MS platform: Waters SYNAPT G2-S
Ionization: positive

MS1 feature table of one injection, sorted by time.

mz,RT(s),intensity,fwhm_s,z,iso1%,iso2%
375.214,763,1.7e3,237,1,20,16
137.108,763,1.0e3,212,-,-,-
259.116,763,6.1e2,40,-,-,-
297.237,763,5.5e2,44,-,-,-
153.114,763,4.0e2,56,-,-,-
127.087,763,3.3e2,140,-,-,-
188.119,763,3.1e2,92,-,-,-
299.183,763,3.1e2,44,-,-,-
190.134,763,2.8e2,87,-,-,-
184.112,763,2.7e2,63,-,-,-
122.072,763,2.3e2,64,-,-,-
692.835,763,2.2e2,48,-,-,-
180.101,763,2.2e2,64,-,-,-
249.048,763,2.2e2,20,-,-,-
152.021,763,2.1e2,41,-,-,-
136.048,763,2.1e2,28,-,-,-
111.092,767,8.1e2,216,-,-,-
761.563,767,4.8e2,48,-,-,-
350.252,767,4.5e2,48,-,-,-
747.552,767,3.6e2,31,-,-,-
201.110,767,3.5e2,60,-,-,-
327.229,767,2.6e2,31,-,-,-
155.118,767,2.3e2,33,-,-,-
171.063,767,2.1e2,44,-,-,-
638.213,770,1.2e3,12,-,-,-
634.112,770,7.5e2,12,-,-,-
152.118,770,6.9e2,240,-,-,-
150.977,770,6.8e2,127,-,-,-
149.082,770,5.2e2,43,-,-,-
262.180,770,4.3e2,77,-,-,-
165.049,770,3.3e2,145,-,-,-
402.356,770,3.2e2,36,-,-,-
400.217,770,3.1e2,20,-,-,-
150.091,770,2.8e2,20,-,-,-
435.167,770,2.6e2,45,-,-,-
685.201,770,2.5e2,40,-,-,-
190.108,770,2.4e2,48,-,-,-
179.128,770,2.2e2,44,-,-,-
128.954,770,2.0e2,25,-,-,-
315.177,775,1.1e3,120,-,-,-
